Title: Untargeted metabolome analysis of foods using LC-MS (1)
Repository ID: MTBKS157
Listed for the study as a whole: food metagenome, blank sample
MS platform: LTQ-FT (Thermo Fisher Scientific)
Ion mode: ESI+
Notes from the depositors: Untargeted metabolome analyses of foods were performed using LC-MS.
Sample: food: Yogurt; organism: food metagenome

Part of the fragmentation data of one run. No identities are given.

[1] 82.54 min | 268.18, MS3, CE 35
184.1098: 2; 212.0551: 100; 252.1144: 3

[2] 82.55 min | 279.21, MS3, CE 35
109.1422: 11; 135.0723: 18; 141.2122: 14; 149.2219: 20; 169.1077: 60; 175.0628: 15; 183.0531: 39; 203.1440: 60; 210.9005: 13; 221.3169: 88; 233.3315: 20; 237.2935: 25; 243.2249: 44; 261.4289: 100

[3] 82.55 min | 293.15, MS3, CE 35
99.0080: 4; 109.1147: 6; 123.1634: 8; 189.1742: 3; 197.0713: 39; 215.1346: 9; 229.3840: 25; 235.0966: 12; 251.0990: 17; 275.1924: 100

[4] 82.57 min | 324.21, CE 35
212.1049: 2; 268.2362: 100

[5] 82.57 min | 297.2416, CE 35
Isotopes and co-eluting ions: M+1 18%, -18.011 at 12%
138.9684: 2; 153.0435: 2; 169.0094: 2; 182.9325: 3; 197.0738: 7; 211.1296: 2; 221.1583: 4; 223.0020: 3; 239.2634: 10; 251.1812: 2; 255.2079: 3; 261.2263: 3; 279.1767: 100; 281.1917: 3

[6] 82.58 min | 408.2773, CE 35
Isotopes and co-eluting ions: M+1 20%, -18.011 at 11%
265.0356: 13; 271.1283: 10; 301.2726: 15; 325.2047: 9; 341.2667: 92; 348.1483: 14; 358.8255: 11; 362.0635: 17; 364.4370: 7; 367.8184: 9; 372.4141: 13; 373.0598: 23; 390.2819: 100; 391.3238: 14

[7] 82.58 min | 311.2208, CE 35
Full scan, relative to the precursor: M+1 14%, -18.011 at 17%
111.0438: 1; 168.8985: 1; 195.0519: 2; 209.0064: 2; 210.8090: 2; 235.0361: 2; 240.9425: 2; 246.9672: 2; 251.2189: 2; 253.1298: 10; 265.2825: 3; 275.1625: 13; 283.1536: 2; 293.1223: 100

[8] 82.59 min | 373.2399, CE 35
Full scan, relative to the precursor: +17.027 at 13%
119.1328: 5; 146.9531: 5; 161.1377: 6; 172.8397: 5; 176.1180: 5; 223.0957: 6; 265.0930: 10; 279.1912: 61; 281.2956: 12; 326.9813: 14; 337.3378: 6; 355.2794: 100; 356.2986: 6; 363.7981: 7

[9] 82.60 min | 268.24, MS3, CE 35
184.2586: 2; 212.1185: 100; 252.1153: 8

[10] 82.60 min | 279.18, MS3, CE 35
121.0429: 12; 135.1063: 14; 141.0564: 19; 147.1479: 17; 163.1463: 15; 169.0868: 45; 179.2035: 16; 191.2193: 14; 203.1871: 18; 221.2365: 79; 233.1695: 20; 237.1602: 22; 243.3476: 17; 261.2075: 100

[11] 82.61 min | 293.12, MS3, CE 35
121.3455: 27; 133.1248: 11; 141.2100: 14; 162.7207: 10; 167.1809: 9; 179.2094: 23; 189.4140: 15; 209.1525: 22; 217.1573: 30; 235.3118: 19; 251.3447: 25; 257.1375: 6; 265.0432: 12; 275.2433: 100

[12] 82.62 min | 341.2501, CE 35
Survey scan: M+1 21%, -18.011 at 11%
121.0116: 1; 134.9515: 3; 149.0246: 2; 161.1180: 2; 168.9500: 1; 231.1310: 2; 245.3090: 1; 247.3111: 5; 287.2943: 1; 299.2278: 2; 323.3520: 100

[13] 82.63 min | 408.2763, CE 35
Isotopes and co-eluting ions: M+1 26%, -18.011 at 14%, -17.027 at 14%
140.8884: 23; 182.9915: 17; 195.0121: 36; 213.2265: 22; 279.0906: 18; 294.2859: 21; 323.3996: 45; 332.6991: 23; 341.3780: 91; 350.1349: 20; 358.8540: 48; 372.8951: 100; 390.1452: 45; 390.8530: 68

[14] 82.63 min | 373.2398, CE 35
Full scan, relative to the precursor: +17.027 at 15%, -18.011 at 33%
161.0248: 9; 172.9293: 6; 174.8763: 5; 187.0392: 6; 191.0607: 4; 211.0901: 6; 223.1811: 4; 255.0263: 5; 265.1877: 19; 279.2515: 55; 281.2500: 20; 299.0916: 6; 335.2068: 6; 355.4008: 100

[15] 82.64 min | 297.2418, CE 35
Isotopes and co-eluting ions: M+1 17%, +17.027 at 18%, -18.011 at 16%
169.1006: 2; 182.9725: 2; 197.1529: 7; 210.9154: 3; 219.1837: 2; 221.1667: 3; 225.1745: 2; 237.1443: 3; 239.1918: 15; 243.0853: 3; 251.1198: 6; 255.2455: 2; 260.9677: 5; 279.1701: 100

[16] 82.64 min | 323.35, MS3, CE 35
121.0228: 12; 134.9989: 12; 149.1782: 15; 155.1356: 15; 183.1078: 29; 191.2239: 9; 197.0951: 15; 245.3659: 40; 247.2893: 53; 277.3030: 10; 281.3580: 15; 287.2626: 12; 295.2967: 10; 305.1677: 100

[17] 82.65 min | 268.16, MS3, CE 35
165.9579: 2; 212.1060: 100; 252.1716: 7

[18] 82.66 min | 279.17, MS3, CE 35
121.0132: 7; 122.8873: 9; 146.8453: 14; 165.0417: 13; 173.2159: 10; 183.1277: 19; 197.0837: 9; 203.1399: 20; 219.3098: 11; 221.1037: 45; 233.0569: 15; 237.2422: 16; 243.2838: 38; 261.1941: 100

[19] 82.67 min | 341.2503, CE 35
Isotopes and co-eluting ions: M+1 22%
121.0439: 1; 135.1015: 2; 149.1095: 2; 161.0610: 1; 175.0551: 1; 189.1093: 1; 217.2190: 2; 231.1037: 1; 247.2466: 4; 305.2639: 3; 323.3036: 100

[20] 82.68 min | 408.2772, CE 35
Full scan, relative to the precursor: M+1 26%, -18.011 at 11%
156.0025: 9; 193.1859: 10; 223.2254: 9; 227.1197: 8; 285.3083: 13; 295.2062: 9; 323.3505: 40; 337.2676: 13; 341.3066: 82; 359.1337: 10; 362.2858: 15; 380.3029: 14; 390.3823: 100; 391.1583: 36

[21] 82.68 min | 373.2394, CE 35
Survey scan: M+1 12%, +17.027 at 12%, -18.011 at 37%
173.0463: 4; 187.0179: 6; 222.9337: 5; 239.2425: 4; 265.1605: 18; 281.1970: 8; 299.2125: 4; 303.2274: 6; 311.2739: 6; 327.3680: 6; 337.3699: 7; 339.3703: 10; 355.2166: 100; 356.3043: 8

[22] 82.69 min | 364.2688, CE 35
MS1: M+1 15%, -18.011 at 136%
127.0687: 11; 137.1145: 18; 172.8438: 15; 237.1915: 11; 264.1895: 18; 273.9894: 12; 295.3039: 18; 305.2379: 71; 319.8651: 10; 323.1755: 13; 345.9607: 100; 347.1921: 84; 355.3683: 30; 356.3766: 11

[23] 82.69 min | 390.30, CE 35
255.0822: 1; 290.1811: 1; 313.2365: 1; 327.3799: 2; 341.2630: 100; 355.1584: 10; 359.1132: 7; 381.8616: 1

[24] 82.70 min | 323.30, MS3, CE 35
104.8842: 7; 121.0876: 9; 135.0228: 11; 169.0488: 7; 183.0457: 19; 196.9783: 10; 209.1086: 6; 227.1054: 8; 245.1597: 24; 247.2634: 56; 251.1830: 10; 267.4268: 8; 287.3300: 7; 305.2927: 100

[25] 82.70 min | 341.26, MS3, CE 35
109.1540: 2; 121.1254: 3; 147.0658: 3; 189.0867: 2; 203.1662: 1; 217.2625: 3; 231.2569: 3; 247.3584: 1; 253.2253: 2; 275.5117: 2; 297.5116: 3; 299.3775: 3; 323.3100: 100; 341.2572: 4

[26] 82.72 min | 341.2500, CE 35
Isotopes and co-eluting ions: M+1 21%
135.0541: 2; 146.9523: 2; 161.0952: 2; 175.0243: 2; 189.1556: 2; 203.2024: 2; 217.0906: 1; 231.2126: 1; 247.1816: 7; 295.1839: 1; 305.1750: 2; 323.3477: 100

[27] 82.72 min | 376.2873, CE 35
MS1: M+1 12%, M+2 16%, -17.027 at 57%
123.0348: 5; 147.0679: 5; 173.1379: 2; 222.0699: 2; 259.1150: 2; 266.0017: 4; 269.2975: 3; 307.3499: 6; 311.2189: 7; 327.1556: 16; 341.1889: 100; 343.0598: 2; 345.2762: 11; 359.2084: 82

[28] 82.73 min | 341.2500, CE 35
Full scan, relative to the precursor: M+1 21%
163.1396: 1; 185.0416: 1; 196.9500: 1; 212.8145: 1; 247.2528: 3; 255.2301: 2; 283.1638: 2; 293.7257: 1; 307.2501: 1; 325.2044: 100; 326.0342: 2

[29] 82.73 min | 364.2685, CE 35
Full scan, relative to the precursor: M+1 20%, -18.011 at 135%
118.9928: 14; 124.9144: 25; 135.0104: 42; 175.2177: 17; 239.2251: 16; 260.0441: 13; 285.3168: 44; 295.1008: 23; 302.2323: 16; 305.0546: 36; 329.2147: 8; 336.2794: 18; 346.2170: 100; 347.2030: 46

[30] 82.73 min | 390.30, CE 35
341.2632: 100; 355.3185: 2; 358.9307: 5; 372.4442: 4

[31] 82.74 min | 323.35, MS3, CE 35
114.8560: 13; 136.9057: 16; 163.3336: 9; 168.9972: 28; 183.1340: 9; 209.1760: 16; 227.1234: 12; 237.2411: 8; 245.2993: 8; 247.1090: 66; 255.3427: 10; 265.3771: 11; 279.3115: 7; 305.2650: 100

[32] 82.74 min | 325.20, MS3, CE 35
94.9514: 4; 123.2574: 4; 130.7244: 3; 158.8129: 7; 170.5391: 3; 185.1266: 8; 207.0448: 4; 218.2545: 3; 246.3392: 4; 247.1895: 13; 248.1469: 5; 269.2187: 5; 283.2751: 5; 307.3244: 100

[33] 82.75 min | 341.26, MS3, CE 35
125.0148: 1; 126.9018: 1; 135.1066: 3; 161.0636: 4; 177.0236: 2; 202.4272: 1; 215.1400: 3; 247.2984: 6; 255.3489: 1; 285.3877: 1; 305.1689: 2; 323.4047: 100

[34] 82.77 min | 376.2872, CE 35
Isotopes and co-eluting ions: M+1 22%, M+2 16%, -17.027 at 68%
177.0574: 3; 179.1243: 3; 225.8350: 5; 238.3032: 3; 241.1801: 6; 286.3181: 4; 287.0555: 9; 295.2336: 5; 311.2737: 9; 341.2956: 70; 345.0801: 5; 357.7587: 13; 359.0291: 100; 365.0491: 13

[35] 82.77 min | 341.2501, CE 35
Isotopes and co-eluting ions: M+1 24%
169.0278: 1; 175.1570: 2; 185.1226: 4; 187.2036: 1; 197.1815: 1; 243.1773: 2; 247.3085: 3; 265.1319: 2; 269.2254: 2; 307.2536: 5; 311.7739: 2; 325.2625: 100

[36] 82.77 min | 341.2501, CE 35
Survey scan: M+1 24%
109.0374: 3; 121.0190: 2; 135.0516: 2; 147.0066: 3; 161.1348: 2; 175.1845: 2; 246.2720: 2; 247.2943: 4; 248.2277: 3; 293.1313: 7; 306.2343: 2; 311.1313: 4; 323.3376: 34; 324.3404: 100

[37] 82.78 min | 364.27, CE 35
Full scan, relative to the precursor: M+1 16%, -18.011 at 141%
121.0786: 13; 137.0400: 13; 149.1919: 9; 151.0381: 8; 202.8811: 5; 237.2349: 9; 294.0568: 8; 305.0457: 48; 329.0051: 8; 332.9712: 14; 335.1432: 7; 346.0367: 78; 347.1512: 100; 354.7748: 18

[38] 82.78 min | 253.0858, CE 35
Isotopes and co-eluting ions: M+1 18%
133.1554: 6; 147.0171: 7; 151.0819: 75; 155.1481: 14; 171.0772: 8; 176.9839: 10; 190.9345: 9; 193.1924: 12; 195.1880: 11; 207.2020: 12; 211.1641: 10; 217.1909: 29; 225.2320: 22; 235.2153: 100

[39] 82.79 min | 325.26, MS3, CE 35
121.0091: 8; 143.0625: 4; 148.8356: 4; 159.2349: 4; 171.0203: 10; 183.1392: 4; 185.0485: 13; 193.1548: 4; 195.1340: 5; 225.2023: 5; 246.1227: 5; 247.2516: 41; 265.0104: 5; 307.3121: 100

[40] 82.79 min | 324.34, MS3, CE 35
135.7560: 21; 183.4258: 55; 192.0623: 23; 197.1376: 18; 209.2069: 18; 210.0527: 51; 236.3809: 23; 246.2978: 93; 248.1732: 29; 282.4907: 42; 286.4457: 19; 296.3942: 23; 306.4540: 100; 308.3386: 20

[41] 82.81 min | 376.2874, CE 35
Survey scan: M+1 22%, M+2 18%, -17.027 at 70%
165.1547: 6; 169.0287: 4; 232.1968: 6; 241.2201: 7; 248.1779: 6; 291.3187: 3; 299.2004: 6; 317.2559: 4; 327.3912: 16; 331.2428: 8; 341.1472: 100; 344.7944: 7; 358.0200: 27; 359.1471: 86

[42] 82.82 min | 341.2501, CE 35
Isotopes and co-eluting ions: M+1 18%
109.0457: 4; 127.0479: 1; 137.0441: 2; 163.0620: 2; 177.0421: 2; 204.9326: 1; 219.2574: 2; 221.1582: 1; 259.1620: 2; 269.2386: 3; 307.2805: 6; 312.2419: 2; 324.6855: 4; 325.3145: 100

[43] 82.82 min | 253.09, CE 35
105.0602: 4; 121.1150: 7; 129.0225: 7; 140.9913: 5; 151.0936: 53; 161.0674: 10; 170.8831: 5; 207.1314: 6; 211.1911: 13; 217.2092: 14; 225.1050: 26; 232.2874: 13; 235.2647: 100; 238.1161: 19

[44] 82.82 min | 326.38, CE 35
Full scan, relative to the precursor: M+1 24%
153.0871: 18; 187.2383: 15; 209.1471: 7; 212.1152: 11; 214.0563: 7; 228.1023: 23; 245.2334: 34; 268.0604: 6; 270.2975: 52; 290.2870: 35; 294.9789: 39; 308.2653: 100; 309.0176: 64; 322.9609: 12

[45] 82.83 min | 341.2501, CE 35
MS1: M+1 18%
122.0664: 2; 134.0178: 2; 147.1134: 3; 147.9638: 2; 160.9849: 3; 232.2594: 2; 275.1901: 2; 293.2202: 11; 296.2321: 5; 306.2544: 3; 306.8547: 2; 311.1594: 3; 323.2969: 17; 324.2857: 100

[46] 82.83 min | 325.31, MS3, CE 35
130.9107: 7; 149.2979: 4; 157.0591: 7; 171.1036: 8; 185.0283: 6; 199.2525: 8; 215.1638: 6; 219.1281: 5; 247.2151: 32; 249.3911: 4; 279.1974: 5; 283.3856: 10; 297.3195: 5; 307.3163: 100

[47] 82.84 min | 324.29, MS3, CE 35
135.0784: 16; 149.1234: 12; 163.0895: 21; 171.1912: 16; 184.0972: 27; 197.1322: 14; 200.2205: 12; 240.2798: 15; 245.3114: 11; 246.2426: 34; 247.1763: 14; 248.2410: 36; 296.4646: 17; 306.2743: 100

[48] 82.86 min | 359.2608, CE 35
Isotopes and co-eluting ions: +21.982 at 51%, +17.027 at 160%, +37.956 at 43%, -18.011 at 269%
150.8235: 1; 173.1070: 5; 181.2182: 1; 238.0446: 1; 251.2947: 24; 265.2752: 12; 283.1511: 2; 309.8728: 4; 313.2764: 2; 315.2610: 2; 323.2467: 6; 341.2349: 100; 342.1929: 1; 350.7459: 3

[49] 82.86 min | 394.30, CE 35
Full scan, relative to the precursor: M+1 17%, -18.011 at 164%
167.2107: 10; 211.0324: 12; 225.1621: 8; 245.1182: 7; 264.2472: 21; 271.0422: 7; 285.1440: 7; 341.2430: 71; 345.1967: 18; 352.3862: 6; 363.3713: 6; 367.1642: 11; 376.0620: 100; 379.9187: 8

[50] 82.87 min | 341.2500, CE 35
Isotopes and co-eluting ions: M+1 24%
108.9210: 2; 172.9602: 1; 189.1728: 1; 204.2545: 2; 247.1472: 3; 271.1992: 1; 275.1689: 1; 293.0984: 7; 296.0689: 1; 306.1128: 3; 311.1114: 2; 323.2910: 28; 324.3389: 100; 325.2670: 2

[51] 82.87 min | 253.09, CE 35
95.0585: 5; 122.9921: 6; 127.0588: 3; 128.8798: 9; 151.0502: 30; 168.9940: 5; 179.2331: 3; 210.9994: 12; 217.0855: 13; 225.1888: 8; 235.2031: 100; 236.1335: 3; 238.2518: 7; 244.1967: 10

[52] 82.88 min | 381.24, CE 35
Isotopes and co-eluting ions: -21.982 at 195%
238.7933: 4; 251.0215: 12; 283.2260: 4; 325.3392: 7; 327.2165: 19; 363.2867: 100

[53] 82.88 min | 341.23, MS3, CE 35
121.0841: 9; 135.0558: 14; 145.0562: 16; 159.2940: 9; 167.0057: 9; 172.9877: 22; 174.8099: 9; 176.8801: 9; 187.2336: 11; 229.1591: 10; 233.2039: 11; 247.2839: 11; 251.2554: 49; 323.2635: 100

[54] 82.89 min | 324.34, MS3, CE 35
143.1007: 20; 156.9031: 19; 169.1169: 16; 172.3302: 13; 183.9586: 12; 196.7853: 13; 199.1339: 12; 211.1394: 15; 246.3827: 38; 248.2940: 30; 268.1151: 14; 282.2843: 13; 296.2369: 19; 306.3596: 100

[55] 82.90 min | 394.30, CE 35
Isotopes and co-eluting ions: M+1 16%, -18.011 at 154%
152.0320: 12; 181.2328: 10; 256.9928: 11; 271.2126: 33; 290.3029: 13; 302.2547: 22; 341.3679: 98; 344.8858: 36; 358.0815: 15; 359.2160: 15; 363.2847: 17; 365.9162: 14; 376.2536: 100; 377.3605: 43

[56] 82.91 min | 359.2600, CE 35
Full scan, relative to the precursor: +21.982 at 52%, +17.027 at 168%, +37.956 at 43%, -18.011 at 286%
195.2260: 1; 197.2076: 1; 230.9705: 2; 247.2595: 5; 251.3114: 20; 253.2845: 1; 265.2356: 7; 314.8738: 1; 341.2232: 100; 342.1917: 2

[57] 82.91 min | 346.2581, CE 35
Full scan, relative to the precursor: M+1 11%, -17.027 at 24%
127.0981: 30; 150.8289: 30; 167.1053: 31; 235.0921: 29; 237.2269: 50; 251.2198: 31; 254.9856: 38; 275.2268: 67; 279.1672: 30; 310.3625: 88; 311.0875: 35; 315.1864: 100; 329.1984: 83; 337.1543: 23

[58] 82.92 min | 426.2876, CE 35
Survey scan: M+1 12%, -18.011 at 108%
146.9661: 22; 176.8201: 12; 234.0069: 14; 263.2129: 11; 312.3792: 13; 323.3130: 10; 350.3114: 17; 382.0227: 12; 385.3546: 35; 394.9609: 12; 398.4833: 19; 408.0497: 100; 409.3856: 22; 410.8647: 13

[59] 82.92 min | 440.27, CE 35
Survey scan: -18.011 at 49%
173.0254: 17; 240.1012: 17; 253.8433: 16; 298.2989: 16; 327.7992: 17; 350.0730: 16; 373.2510: 16; 387.3790: 21; 394.2667: 11; 404.3241: 18; 405.2646: 23; 409.1923: 16; 422.2627: 100; 423.3374: 17

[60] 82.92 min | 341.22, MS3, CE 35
130.7349: 7; 132.8199: 5; 144.9909: 5; 159.0755: 18; 172.8671: 11; 191.2574: 8; 223.1649: 5; 233.3255: 17; 245.0983: 14; 247.2511: 22; 251.3062: 31; 257.0299: 15; 314.4633: 9; 323.3360: 100

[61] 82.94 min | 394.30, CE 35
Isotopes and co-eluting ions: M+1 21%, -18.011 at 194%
150.8865: 24; 197.1688: 35; 220.9521: 23; 263.0100: 50; 299.1400: 26; 323.3533: 32; 325.3967: 34; 334.7744: 29; 337.2571: 21; 341.2764: 44; 345.1672: 49; 359.0874: 23; 376.2537: 100; 377.2946: 84

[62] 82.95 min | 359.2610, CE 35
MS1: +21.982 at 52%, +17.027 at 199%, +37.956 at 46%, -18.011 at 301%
186.8179: 1; 247.1505: 6; 251.2921: 23; 253.2073: 2; 265.1929: 14; 273.2475: 2; 296.1144: 1; 299.1214: 2; 300.8771: 2; 310.1214: 2; 315.3819: 1; 332.2734: 3; 341.1895: 100; 342.2200: 2

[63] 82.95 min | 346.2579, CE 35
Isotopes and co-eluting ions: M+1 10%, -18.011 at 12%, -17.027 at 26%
138.9772: 12; 149.0611: 17; 150.8888: 13; 207.0121: 8; 253.0169: 15; 269.2468: 11; 275.2932: 9; 279.1924: 24; 293.3173: 25; 297.2643: 9; 308.9476: 9; 310.6664: 22; 328.1567: 100; 329.1528: 52

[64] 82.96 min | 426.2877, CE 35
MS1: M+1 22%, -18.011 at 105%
125.0133: 5; 183.0900: 3; 197.8412: 5; 283.1551: 6; 286.0955: 6; 307.2513: 3; 339.2791: 5; 357.2957: 3; 365.2980: 4; 366.2036: 6; 367.2351: 6; 377.2628: 8; 408.1840: 100; 409.4224: 7

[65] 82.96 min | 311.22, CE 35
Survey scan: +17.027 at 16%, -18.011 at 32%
153.0779: 2; 168.9150: 2; 181.2224: 4; 183.0247: 2; 199.0679: 4; 209.1619: 3; 211.1316: 6; 225.0712: 3; 253.1473: 4; 265.2894: 2; 267.2561: 3; 275.1702: 11; 283.1116: 2; 293.2486: 100

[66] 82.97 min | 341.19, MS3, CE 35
159.1651: 10; 173.2050: 6; 187.0001: 7; 197.1770: 18; 204.0779: 10; 204.9313: 5; 213.3032: 10; 233.3691: 40; 247.3871: 25; 251.3163: 77; 283.4437: 5; 285.1584: 9; 291.4800: 9; 323.3564: 100

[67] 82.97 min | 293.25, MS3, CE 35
122.9899: 8; 126.9169: 11; 139.0659: 17; 159.0224: 7; 161.1943: 14; 197.0525: 10; 209.0986: 19; 221.0000: 13; 223.3017: 11; 235.2352: 32; 247.0396: 10; 251.2147: 16; 257.0782: 15; 275.1522: 100

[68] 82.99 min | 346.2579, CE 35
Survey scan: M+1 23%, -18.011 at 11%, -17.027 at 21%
130.9388: 17; 139.0542: 13; 167.1041: 16; 209.1035: 23; 237.2068: 14; 261.2025: 14; 275.3340: 52; 279.2874: 49; 293.2374: 25; 297.1049: 23; 309.7365: 14; 314.9764: 17; 328.2579: 100; 329.1398: 56

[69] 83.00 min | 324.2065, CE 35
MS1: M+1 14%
212.1532: 1; 268.2048: 100; 306.1584: 1

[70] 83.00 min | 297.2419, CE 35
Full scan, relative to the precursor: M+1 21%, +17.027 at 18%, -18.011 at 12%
97.0756: 2; 123.0639: 1; 133.0142: 1; 138.9013: 1; 183.1280: 2; 191.0684: 2; 197.0272: 7; 222.9989: 2; 225.2065: 2; 233.1514: 2; 237.2988: 5; 239.1252: 8; 261.2963: 7; 279.1969: 100

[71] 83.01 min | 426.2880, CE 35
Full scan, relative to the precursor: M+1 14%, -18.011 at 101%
155.1073: 5; 203.0996: 13; 313.2417: 6; 328.3242: 7; 339.3386: 14; 342.9121: 8; 357.1985: 6; 364.4128: 5; 367.3622: 6; 377.1815: 9; 384.8777: 18; 397.2773: 7; 408.0333: 100; 409.2331: 22

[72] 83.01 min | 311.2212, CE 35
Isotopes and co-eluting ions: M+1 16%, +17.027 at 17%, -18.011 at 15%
153.1800: 2; 183.0822: 2; 195.1356: 3; 197.0815: 2; 211.2542: 5; 225.2101: 2; 233.2704: 3; 251.1179: 3; 253.1458: 9; 267.0143: 3; 269.2125: 2; 275.1884: 10; 283.1939: 1; 293.2108: 100

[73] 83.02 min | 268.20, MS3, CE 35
212.0710: 100; 252.1637: 7

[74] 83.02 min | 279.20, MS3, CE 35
108.8531: 13; 123.2275: 14; 149.0165: 13; 154.7480: 13; 161.0874: 18; 163.0841: 18; 183.1445: 24; 187.1167: 13; 190.9804: 20; 233.2221: 17; 235.3369: 17; 237.2382: 27; 243.0655: 15; 261.2400: 100

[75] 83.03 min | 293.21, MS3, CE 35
96.8368: 5; 109.0525: 9; 165.0517: 7; 178.9782: 6; 190.9668: 4; 199.2031: 4; 209.2067: 12; 233.3933: 8; 235.2154: 27; 237.1999: 11; 249.3429: 4; 251.0475: 12; 257.3102: 11; 275.1765: 100

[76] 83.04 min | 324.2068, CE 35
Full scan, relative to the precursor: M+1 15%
212.0871: 4; 268.2083: 100

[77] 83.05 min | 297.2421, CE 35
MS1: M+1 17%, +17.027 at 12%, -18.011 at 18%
109.0101: 1; 183.0163: 4; 184.9836: 2; 197.0379: 4; 219.2788: 2; 225.2437: 3; 227.1540: 1; 233.2945: 2; 237.1310: 3; 239.1512: 8; 241.0698: 1; 255.3148: 1; 261.0656: 5; 279.2496: 100

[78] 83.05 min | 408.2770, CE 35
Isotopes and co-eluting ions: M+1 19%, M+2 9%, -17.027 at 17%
157.0757: 5; 159.1192: 10; 187.0580: 6; 277.9852: 5; 278.8937: 7; 281.0561: 55; 323.2605: 52; 341.1671: 51; 351.1584: 13; 359.3685: 37; 373.1845: 26; 381.9042: 13; 385.0058: 13; 390.4309: 100

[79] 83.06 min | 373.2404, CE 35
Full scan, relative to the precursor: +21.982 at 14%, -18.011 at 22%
160.9871: 6; 173.0796: 4; 175.0268: 8; 250.0712: 3; 251.0703: 4; 255.2088: 3; 265.1591: 12; 273.3256: 5; 279.3311: 47; 281.2734: 10; 284.3539: 3; 311.1309: 10; 337.0692: 15; 355.1982: 100

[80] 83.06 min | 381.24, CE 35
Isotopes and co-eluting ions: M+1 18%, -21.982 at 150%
211.0628: 1; 251.2066: 3; 286.9972: 1; 291.2582: 3; 305.2183: 2; 321.2062: 2; 322.6890: 2; 335.2703: 1; 339.1679: 3; 339.9636: 2; 345.3601: 5; 353.0599: 2; 363.3137: 100

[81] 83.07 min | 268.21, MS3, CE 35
120.0254: 1; 212.0715: 100; 252.1618: 6

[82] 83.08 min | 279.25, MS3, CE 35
94.9111: 7; 96.9545: 11; 109.0361: 11; 125.1760: 7; 131.3033: 10; 135.1752: 10; 149.0311: 10; 169.0987: 9; 182.9409: 10; 203.0816: 31; 221.1953: 39; 237.1699: 47; 243.1837: 35; 261.3313: 100

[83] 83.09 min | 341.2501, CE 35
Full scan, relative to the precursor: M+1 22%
108.9590: 1; 121.0104: 1; 135.0321: 1; 147.0254: 3; 149.1149: 2; 160.9929: 2; 175.0942: 1; 187.0924: 1; 189.0796: 1; 203.0532: 1; 231.1802: 1; 245.2326: 1; 247.1852: 4; 323.2603: 100

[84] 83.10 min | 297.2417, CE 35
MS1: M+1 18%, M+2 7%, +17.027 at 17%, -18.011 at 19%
122.9592: 2; 139.0378: 3; 193.1187: 2; 197.1092: 4; 217.1733: 3; 223.2580: 2; 227.0930: 3; 237.2499: 3; 239.1687: 11; 243.2870: 2; 251.1365: 2; 261.2157: 6; 279.2898: 100; 288.1705: 5

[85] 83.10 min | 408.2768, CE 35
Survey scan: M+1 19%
147.0850: 41; 159.0403: 20; 265.1037: 24; 297.3302: 10; 323.3807: 24; 339.9938: 21; 341.2460: 67; 343.3092: 36; 355.3558: 11; 359.2453: 45; 366.9839: 17; 377.1895: 14; 390.3999: 100; 391.3696: 16

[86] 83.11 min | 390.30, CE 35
341.3502: 100; 355.2388: 2; 359.0410: 6; 372.7053: 3

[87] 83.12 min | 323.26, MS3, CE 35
123.1321: 16; 149.0621: 11; 161.1351: 16; 163.1661: 14; 169.0119: 11; 183.2327: 11; 209.2176: 23; 245.1934: 13; 247.1852: 26; 250.9601: 14; 259.2843: 14; 267.2849: 12; 287.3867: 20; 305.2289: 100

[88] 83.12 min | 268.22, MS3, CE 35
212.1337: 100; 252.1417: 6

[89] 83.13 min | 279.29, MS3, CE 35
106.9155: 50; 123.1832: 10; 139.4332: 23; 147.0038: 31; 149.3484: 13; 163.1249: 25; 172.9606: 31; 181.2776: 18; 183.1877: 22; 193.3461: 15; 221.2259: 48; 237.2281: 57; 243.0608: 30; 261.4433: 100

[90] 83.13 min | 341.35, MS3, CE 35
121.0341: 4; 125.0101: 1; 134.9764: 2; 147.0083: 2; 149.0811: 1; 161.0224: 2; 174.9472: 3; 231.0990: 1; 247.2876: 14; 271.3603: 2; 285.0344: 3; 305.2553: 2; 323.3138: 100

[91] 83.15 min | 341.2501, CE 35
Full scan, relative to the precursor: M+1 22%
135.0540: 2; 146.9564: 1; 149.0416: 1; 161.0726: 2; 163.0568: 1; 175.1250: 2; 189.0157: 2; 217.0772: 1; 247.2487: 3; 299.2634: 1; 305.1761: 2; 323.2721: 100
